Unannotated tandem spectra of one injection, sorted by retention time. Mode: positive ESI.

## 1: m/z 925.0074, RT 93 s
strong (>30%): 922.0115 923.0128
medium (5-30%): 565.9633 677.9802 789.9884 790.9894
weak (<5%): 247.9369 453.9474 678.9761

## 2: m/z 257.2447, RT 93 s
strong (>30%): 101.9505 115.0087 172.0689 178.9240 181.9827 183.9129
medium (5-30%): 165.0177

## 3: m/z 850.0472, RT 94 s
strong (>30%): 807.9996
medium (5-30%): 236.9584 245.9361 248.9197 267.0040 319.3877 349.9840 380.8522 429.0167 429.9530 523.9629 543.9675 544.9437 563.9639 583.9667 584.0356 650.4706 656.0307 675.9456 807.8458 808.9967 850.0468

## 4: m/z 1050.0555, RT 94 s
strong (>30%): 101.0461 114.1054 129.0536 130.0542 162.0448 295.0935 543.9916 580.8365 692.1797 808.8191 852.6019 857.9861 921.9954
medium (5-30%): 200.0420 324.1970 573.8973 653.7285 804.7036 807.6534 944.9261 960.6288 1006.9210

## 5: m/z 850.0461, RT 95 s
strong (>30%): 543.9608 808.0005
medium (5-30%): 285.2279 291.9292 388.9742 389.0135 411.9778 413.8139 431.9238 451.9459 515.1707 523.9666 563.9440 563.9800 619.4384 635.9853 655.9887 675.9777 677.0204 694.0119 808.9973 809.9850

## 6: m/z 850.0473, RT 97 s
strong (>30%): 808.0032
medium (5-30%): 207.2218 259.9516 317.6792 319.9337 328.9577 340.9210 344.9426 411.9417 412.9562 421.9923 460.9874 543.9554 563.9689 564.9781 583.9630 672.7964 675.9808 695.9761 808.1100 809.0082 810.0012

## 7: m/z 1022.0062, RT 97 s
strong (>30%): 134.9566 297.1693 356.2074 528.9957 634.8048 943.9933
medium (5-30%): 133.9849 189.0497 292.9641 422.9612 528.4923 627.9134 746.2682 892.6207 921.9838 922.0381 942.2792 944.9747 945.0267 945.9791 989.0211 995.9183

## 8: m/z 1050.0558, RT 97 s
strong (>30%): 129.0526
medium (5-30%): 126.0516 130.0561 131.0665 220.9304 356.8689 435.4181 470.0320 475.6887 489.9015 508.4933 552.9741 602.6913 662.2497 713.6403 716.7594 832.8013 858.9662 901.9988 922.0200 944.9999 1007.9764

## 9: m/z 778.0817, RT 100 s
strong (>30%): 174.0482 315.9644 367.8672 429.9654 464.0873 527.7419 535.7416 561.9730 693.9901 694.0460 694.9797
medium (5-30%): 460.0049 518.8273 630.8141 656.8619 695.1625 699.7828 700.2620

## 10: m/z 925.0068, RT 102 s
strong (>30%): 922.0101 923.0095
medium (5-30%): 453.9510 677.9771 789.9940
weak (<5%): 321.9299 565.9599 678.9587 790.9936

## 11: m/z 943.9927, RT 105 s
strong (>30%): 234.9955 377.9834 445.1528 556.3818 556.7480 700.8627 775.8950 814.6996 943.9930
medium (5-30%): 168.0587 263.1801 363.8699 396.9123 424.3628 424.4694 527.2072 565.9550 633.8622 639.0793 742.0338 901.9686 935.7286

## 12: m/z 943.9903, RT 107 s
strong (>30%): 349.9839 451.4951 498.4759 566.7674 675.7523 901.9804 943.9990
medium (5-30%): 308.6624 404.4940 408.9897 457.8185 487.0638 603.8251 671.0935 674.1235 677.9633 687.7463 734.2029 789.9733 790.0181 819.5810 902.9789

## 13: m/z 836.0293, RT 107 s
strong (>30%): 256.9501 291.9427 434.9362 508.8207 701.0574 807.9871 836.0313
medium (5-30%): 319.9535 342.0132 386.9826 464.9495 484.7868 531.7410 541.0848 616.0250 655.9592 689.5797 700.6465 807.9418 808.0230 808.9871 829.9382

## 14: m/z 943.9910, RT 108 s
strong (>30%): 943.9950
medium (5-30%): 268.0523 313.1193 342.9193 409.9927 451.4952 452.5193 471.4958 472.7673 497.8363 498.5116 528.4921 552.7259 593.7535 610.7557 626.9161 634.6943 640.2371 751.9442 838.1177 890.9205 902.0105

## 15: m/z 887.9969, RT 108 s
strong (>30%): 272.0786 368.9255 378.4595 427.7768 431.1714 558.8069 609.0256 610.8492 661.9780 687.9344 793.2831 843.9835
medium (5-30%): 185.9400 403.0583 415.9058 500.0681 544.7812 840.7761 843.2999 845.2084 848.9272 849.1998

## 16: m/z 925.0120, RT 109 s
strong (>30%): 922.0084
medium (5-30%): 677.9768 789.9877 923.0118
weak (<5%): 433.9462 565.9620

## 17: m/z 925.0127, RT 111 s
strong (>30%): 922.0104 923.0129
medium (5-30%): 565.9687 677.9778 789.9842
weak (<5%): 321.9290 790.9905

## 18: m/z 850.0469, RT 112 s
strong (>30%): 808.0083 809.0082
medium (5-30%): 147.0015 153.9867 175.9941 189.0770 248.9150 291.9360 330.9657 451.9591 469.9801 543.9514 548.1358 636.9678 638.2192 655.9901 675.9763 675.9965 676.9767 716.0241 751.9388 807.8346

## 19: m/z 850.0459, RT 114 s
strong (>30%): 808.0038 809.0045
medium (5-30%): 115.0300 139.0144 150.9295 164.9613 173.9900 242.7813 299.9245 319.9395 320.9369 359.9471 360.9334 431.9529 432.9462 451.9539 456.9332 503.9657 563.9597 675.9694 676.9843 809.9910

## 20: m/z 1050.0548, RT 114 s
strong (>30%): 127.0726 129.0500 663.9100 944.0087
medium (5-30%): 127.9987 207.1043 503.5145 517.1694 581.7532 616.1042 656.7803 663.6331 742.0817 742.8464 801.1055 867.8729 944.0515 1005.9637 1009.9169 1022.8994 1024.0073 1047.8757

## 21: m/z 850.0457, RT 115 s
strong (>30%): 675.9846 808.0031
medium (5-30%): 154.8796 175.9961 229.7680 245.9300 299.9153 319.9395 340.9395 451.9455 471.9586 521.9741 545.9527 554.8760 563.9510 583.9697 619.8203 676.9760 695.9778 758.9193 807.2637 808.9992

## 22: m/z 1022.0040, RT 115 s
strong (>30%): 132.9869 179.0145 187.0464 236.2605 291.1885 432.0441 437.9386 464.9455 536.8942 565.0491 640.8972 677.7151 799.2367 805.7093 921.9597 922.9752 944.0023 944.9825 945.0195 1019.8467
medium (5-30%): 719.8694 949.3307

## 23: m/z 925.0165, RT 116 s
strong (>30%): 922.0090
medium (5-30%): 677.9759 789.9897 923.0133
weak (<5%): 453.9465 790.9857

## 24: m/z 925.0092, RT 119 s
strong (>30%): 922.0090 923.0139
medium (5-30%): 565.9639 677.9759 789.9901
weak (<5%): 341.9379 678.9738

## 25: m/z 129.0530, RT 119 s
strong (>30%): 116.9378

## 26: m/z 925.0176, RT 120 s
strong (>30%): 922.0098 923.0135
medium (5-30%): 565.9594 677.9732 789.9940
weak (<5%): 321.9287 453.9515 545.9542 657.9710

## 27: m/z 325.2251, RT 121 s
strong (>30%): 98.9741 101.9485 112.0748 113.0830 210.1604 212.0169
medium (5-30%): 111.1190 165.9573 172.0088 183.1498 213.0876 228.1597 239.0773 259.1020 311.9654 323.1694 325.2265

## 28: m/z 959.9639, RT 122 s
strong (>30%): 162.0043 411.9660 427.9211 480.4758 491.8109 537.9000 581.9311 620.8365 649.8518 665.2238 670.2383 769.8973 804.2185 825.9871 826.0272 901.9990 957.9417 957.9946
medium (5-30%): 454.8511 674.8890 753.6920 829.9904

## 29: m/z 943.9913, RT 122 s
strong (>30%): 442.9678 451.4954 774.1943 943.9973
medium (5-30%): 236.9463 347.1674 365.1126 543.9363 645.5918 647.7378 655.7609 680.4588 692.8401 720.7241 757.6751 767.9601 769.9857 775.4686 832.1306 881.9434 902.0169 922.0141

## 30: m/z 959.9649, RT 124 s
strong (>30%): 789.9789 957.9817
medium (5-30%): 156.9447 278.0666 347.2080 360.3853 433.9655 440.0484 480.4668 498.4670 498.9693 576.0305 677.9685 694.9368 713.9564 792.3862 797.8975 805.9517 843.9934 881.9073 901.9937 902.0641

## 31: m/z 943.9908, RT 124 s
strong (>30%): 943.9820
medium (5-30%): 144.0984 451.4993 498.5026 498.9737 540.7747 558.8303 607.8864 677.9789 715.6085 720.1093 732.4136 739.6437 754.3090 762.7726 819.8545 833.5544 912.5916 929.8321
weak (<5%): 638.8527

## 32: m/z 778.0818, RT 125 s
strong (>30%): 161.0202 353.8035 399.7684 414.4863 449.6869 473.1351 513.9833 693.9865
medium (5-30%): 277.9239 369.7708 490.8621 581.9681 599.0563 672.0271 686.1762 695.0179

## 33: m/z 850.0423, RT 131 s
strong (>30%): 808.0020
medium (5-30%): 107.9817 155.9838 173.9969 193.9993 234.9772 236.9539 245.0131 319.9286 339.9390 344.9384 348.9594 411.9438 441.9963 460.9951 523.9492 543.9504 563.9726 587.9189 675.9816 693.9999 808.9981

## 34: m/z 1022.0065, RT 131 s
strong (>30%): 190.8161 299.2864 686.7238 754.2217 943.9933 945.0102
medium (5-30%): 171.0625 490.2008 622.7966 741.1548 746.1536 746.2407 802.6610 932.0427

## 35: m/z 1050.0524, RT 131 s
strong (>30%): 129.0500
medium (5-30%): 110.8778 126.0538 129.0049 130.0605 345.2859 447.1833 508.5559 590.7164 623.9395 674.2372 727.7618 741.8648 754.1014 757.8884 768.0148 772.6938 882.8534 902.0104 922.0015 1005.9355 1006.9410

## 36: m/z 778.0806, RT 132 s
strong (>30%): 224.8675 239.0987 245.0068 337.9543 343.1847 399.0325 544.4931 561.9636 677.9841 693.9699 694.0081 695.0366
medium (5-30%): 210.9227 212.9219 590.8809 623.7755 694.9683
weak (<5%): 266.2419 309.3167

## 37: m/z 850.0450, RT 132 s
strong (>30%): 808.0013
medium (5-30%): 181.7840 211.9009 231.9089 252.9681 299.9307 319.9215 331.6758 348.9772 359.9487 388.9822 449.9994 459.7925 539.2809 563.9536 563.9878 591.8152 655.9901 676.9845 693.9772 716.1147 809.0045

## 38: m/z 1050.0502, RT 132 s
strong (>30%): 107.9651 129.0513 130.1605 385.2619 437.0309 451.5080 596.8226 726.7314 885.9729 1005.9356 1005.9462 1024.2177
medium (5-30%): 140.8934 286.0993 588.2424 673.2145 678.7100 917.9088 921.9974 944.0150 1006.9704 1023.9502

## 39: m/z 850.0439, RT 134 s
strong (>30%): 807.9997
medium (5-30%): 132.9983 283.2682 287.9943 294.8816 299.9134 319.3592 320.9261 343.1146 405.9363 412.9358 531.6401 580.8269 617.8492 655.9934 674.6093 675.9624 676.9715 695.9755 738.1397 809.0124 809.9915

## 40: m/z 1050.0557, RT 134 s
strong (>30%): 129.0522 1005.9699
medium (5-30%): 107.9651 124.9857 126.0515 481.8770 594.4955 619.8446 635.8078 690.7823 702.5919 895.4827 943.9534 1022.8165
weak (<5%): 129.1157

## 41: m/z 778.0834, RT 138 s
strong (>30%): 158.9559 225.9253 245.9423 256.0161 278.8005 297.9347 395.9215 409.2635 429.9529 542.9661 693.9836 694.8901
medium (5-30%): 135.0004 270.9312 391.9120 425.9755 501.9569 561.9776 574.6746 694.9734 695.0102 695.9865

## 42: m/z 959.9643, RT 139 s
strong (>30%): 162.9709 513.9970 765.5735 825.9811 903.0152 957.9862
medium (5-30%): 107.9644 382.8787 435.9290 489.1396 496.8510 566.9809 583.1943 629.9099 661.8604 677.9584 697.0479 735.7033 757.6749 791.8320 805.9633 906.8950

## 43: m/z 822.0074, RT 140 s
strong (>30%): 112.0335 180.0599 467.9415 473.9495 478.7932 577.9670 585.6964 698.2570 822.0165
medium (5-30%): 429.9119 469.1952 690.0347 690.8610
weak (<5%): 763.6033

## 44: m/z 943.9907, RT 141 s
strong (>30%): 754.8178 943.9981
medium (5-30%): 225.0706 451.4953 466.9474 555.7436 564.9401 566.9478 658.0103 670.1557 675.7526 689.8831 716.9405 739.8119 787.0060 883.9836 902.9853 940.9355
weak (<5%): 371.1308

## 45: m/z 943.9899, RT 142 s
strong (>30%): 729.1641 943.9963
medium (5-30%): 270.0503 408.8249 451.9818 489.9939 505.8039 545.9432 588.8508 589.7640 617.2461 657.1427 659.2004 700.7469 727.7460 731.7300 791.0145 896.0311 929.2075
weak (<5%): 457.2525

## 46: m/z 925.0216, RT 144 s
strong (>30%): 922.0098 923.0125
medium (5-30%): 677.9761 789.9902
weak (<5%): 175.9874 453.9544 545.9546

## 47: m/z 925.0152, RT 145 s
strong (>30%): 922.0104 923.0103
medium (5-30%): 677.9752 789.9949
weak (<5%): 247.9306 453.9500 565.9642

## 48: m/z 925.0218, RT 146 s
strong (>30%): 922.0084 923.0128
medium (5-30%): 565.9663 677.9760 789.9910 791.0045
weak (<5%): 319.9356 453.9531 925.0148

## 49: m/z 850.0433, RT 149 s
strong (>30%): 808.0004
medium (5-30%): 101.9926 150.9147 173.9982 227.9220 259.9449 317.9344 325.9983 363.9456 364.9560 411.9467 432.9501 451.9560 460.9965 503.9565 505.3022 526.4211 563.9586 563.9911 675.9723 676.9708 808.9985

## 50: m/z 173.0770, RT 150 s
strong (>30%): 120.9380 134.9426 138.9486 156.9646

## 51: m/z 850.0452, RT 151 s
strong (>30%): 807.9932
medium (5-30%): 133.9801 164.9638 165.9392 166.0187 227.9611 285.9712 326.0378 359.9444 433.9819 471.9605 493.9313 539.0679 543.9608 545.9754 562.3597 565.9572 583.9762 602.9058 675.9810 688.3151 809.0043

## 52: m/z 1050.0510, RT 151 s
strong (>30%): 114.0990 129.0508 132.1205 134.9634 337.8737 407.9517 494.5021 675.7054 922.0372 1005.9529
medium (5-30%): 496.9039 656.8513 843.9758 944.0142 1003.0401

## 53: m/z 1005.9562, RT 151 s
strong (>30%): 126.0314 135.0050 501.9568 528.7572 539.1373 552.9221 571.8533 625.7402 688.6494 721.8245 861.8845 915.1423 943.9819 944.9745
medium (5-30%): 767.9041 903.3973

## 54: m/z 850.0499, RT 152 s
strong (>30%): 807.9960 809.0008
medium (5-30%): 150.1773 154.9985 167.0668 236.9615 260.9698 348.9832 411.7518 411.9312 415.3459 498.0363 543.9579 563.9677 583.9794 598.6863 654.3701 677.0096 695.9832 808.1685 809.9889 810.0433

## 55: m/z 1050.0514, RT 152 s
strong (>30%): 129.0498 369.8781 799.6304
medium (5-30%): 343.9522 393.6754 568.4890 644.7524 709.7270 795.6394 864.1070 868.7000 872.6172 881.9491 944.0273 961.9312 1005.9189 1006.0005 1009.9425 1014.4637 1023.9821 1048.0049
weak (<5%): 498.4850

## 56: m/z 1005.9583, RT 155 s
strong (>30%): 134.9218 267.1828 448.7461 482.5722 506.5335 679.9703 733.9117 767.5128 902.0281 903.0386 943.9844 1005.9622
medium (5-30%): 326.8866 526.8094 619.2253 681.0970 901.9444 922.5996 944.9748 946.0091 954.3036
weak (<5%): 635.8228

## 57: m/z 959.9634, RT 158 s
strong (>30%): 233.0926 494.1044 509.8407 654.8591 789.9739 957.9982 958.0895
medium (5-30%): 481.9341 487.9299 489.4699 498.5118 602.9406 696.6646 790.0690 806.9583 825.9586 838.6310 901.9943 910.4531 922.0201
weak (<5%): 212.8872

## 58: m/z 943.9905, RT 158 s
strong (>30%): 404.4903 421.8860 442.4928 498.9841 545.9574 727.9019 789.9851 829.9961 943.9776
medium (5-30%): 364.9567 368.8568 376.9163 479.7868 492.7117 550.8560 607.3275 614.7615 638.9135 742.7166 753.3259 755.9120 901.9631

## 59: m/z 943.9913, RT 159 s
strong (>30%): 507.4974 943.9944
medium (5-30%): 120.9972 324.8927 424.9413 468.8893 559.7249 655.8526 666.8212 728.6968 767.7174 789.9907 811.0966 840.9495 872.0471 901.9631 902.0168 927.5764
weak (<5%): 161.0759 286.2762 391.9201

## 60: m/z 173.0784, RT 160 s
strong (>30%): 94.9991 115.9991 116.9334 138.9581 152.9462 155.1175 155.1497

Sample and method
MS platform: maXis
Run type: standard
Method: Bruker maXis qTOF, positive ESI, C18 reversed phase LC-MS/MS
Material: natural product library compound MLS001162662
Data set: NIH Natural Products Library
Accession: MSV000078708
